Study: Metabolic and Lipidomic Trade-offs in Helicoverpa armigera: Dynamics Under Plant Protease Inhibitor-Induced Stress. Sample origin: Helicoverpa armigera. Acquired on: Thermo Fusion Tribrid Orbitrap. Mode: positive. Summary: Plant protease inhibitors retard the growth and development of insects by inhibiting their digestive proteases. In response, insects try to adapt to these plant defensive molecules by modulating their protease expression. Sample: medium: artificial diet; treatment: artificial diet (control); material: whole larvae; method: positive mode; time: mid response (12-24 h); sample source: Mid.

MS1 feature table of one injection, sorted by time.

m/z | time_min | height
280.0900 | 0.61 | 4.7e5
294.1526 | 0.61 | 3.9e5
494.1836 | 0.61 | 3.7e5
387.1524 | 0.61 | 3.4e5
273.0464 | 0.61 | 2.3e5
381.0767 | 0.61 | 2.3e5
279.1319 | 0.61 | 2.3e5
307.0417 | 0.61 | 2.2e5
395.0923 | 0.61 | 2.1e5
379.1475 | 0.61 | 2.0e5
557.1444 | 0.61 | 1.9e5
607.3776 | 0.61 | 1.8e5
604.2939 | 0.61 | 1.4e5
312.1896 | 0.61 | 1.4e5
316.1844 | 0.61 | 1.3e5
328.1367 | 0.61 | 1.2e5
260.0512 | 0.61 | 1.2e5
432.2773 | 0.61 | 1.2e5
388.2515 | 0.61 | 1.2e5
343.1952 | 0.61 | 1.2e5
326.2052 | 0.61 | 1.2e5
476.3034 | 0.61 | 1.2e5
296.1218 | 0.61 | 1.2e5
670.3366 | 0.61 | 1.1e5
344.2255 | 0.61 | 1.1e5
330.2000 | 0.61 | 1.0e5
276.1422 | 0.61 | 1.0e5
357.2108 | 0.61 | 1.0e5
746.3808 | 0.61 | 1.0e5
520.3291 | 0.61 | 9.8e4
543.1289 | 0.61 | 9.3e4
272.1585 | 0.61 | 9.2e4
488.2307 | 0.61 | 9.1e4
286.1741 | 0.61 | 8.7e4
367.1473 | 0.61 | 8.2e4
760.4305 | 0.61 | 8.1e4
327.1991 | 0.61 | 7.7e4
281.1587 | 0.61 | 7.6e4
351.1736 | 0.61 | 7.4e4
344.1792 | 0.61 | 6.9e4
560.3244 | 0.61 | 6.7e4
260.1586 | 0.61 | 6.5e4
516.2983 | 0.61 | 6.4e4
385.2419 | 0.61 | 6.3e4
255.1321 | 0.61 | 6.2e4
355.1950 | 0.61 | 6.2e4
472.2729 | 0.61 | 6.1e4
364.2207 | 0.61 | 6.1e4
373.2420 | 0.61 | 6.1e4
564.3556 | 0.61 | 6.1e4
290.1326 | 0.61 | 6.0e4
316.2097 | 0.61 | 5.7e4
427.2523 | 0.61 | 5.7e4
604.3502 | 0.61 | 5.6e4
378.2110 | 0.61 | 5.5e4
341.1795 | 0.61 | 5.4e4
371.2260 | 0.61 | 5.4e4
267.1320 | 0.61 | 5.2e4
281.1476 | 0.61 | 5.1e4
391.2053 | 0.61 | 4.9e4
510.1785 | 0.61 | 4.9e4
318.2001 | 0.61 | 4.8e4
332.2156 | 0.61 | 4.7e4
378.1998 | 0.61 | 4.7e4
349.1376 | 0.61 | 4.6e4
329.1796 | 0.61 | 4.5e4
510.3249 | 0.61 | 4.4e4
265.1099 | 0.64 | 6.1e5
377.1429 | 0.64 | 4.6e5
371.2375 | 0.64 | 4.4e5
283.1731 | 0.64 | 3.7e5
515.1128 | 0.64 | 3.0e5
282.0466 | 0.64 | 2.7e5
261.1290 | 0.64 | 2.5e5
453.2066 | 0.64 | 2.0e5
321.1172 | 0.64 | 1.9e5
497.2326 | 0.64 | 1.8e5
257.1457 | 0.64 | 1.7e5
382.1882 | 0.64 | 1.5e5
300.1995 | 0.64 | 1.3e5
291.9728 | 0.64 | 1.3e5
222.9866 | 0.64 | 1.2e5
269.1589 | 0.64 | 1.2e5
261.1426 | 0.64 | 1.2e5
252.9718 | 0.64 | 1.2e5
359.0727 | 0.64 | 1.1e5
254.0173 | 0.64 | 1.1e5
288.1898 | 0.64 | 1.1e5
236.9908 | 0.64 | 1.0e5
401.2842 | 0.64 | 1.0e5
274.1032 | 0.64 | 9.6e4
331.2316 | 0.64 | 9.4e4
541.2584 | 0.64 | 9.2e4
315.0454 | 0.64 | 8.3e4
295.1128 | 0.64 | 8.2e4
284.0983 | 0.64 | 7.9e4
332.1081 | 0.64 | 7.8e4
353.0610 | 0.64 | 7.8e4
336.2105 | 0.64 | 7.7e4
256.1737 | 0.64 | 7.7e4
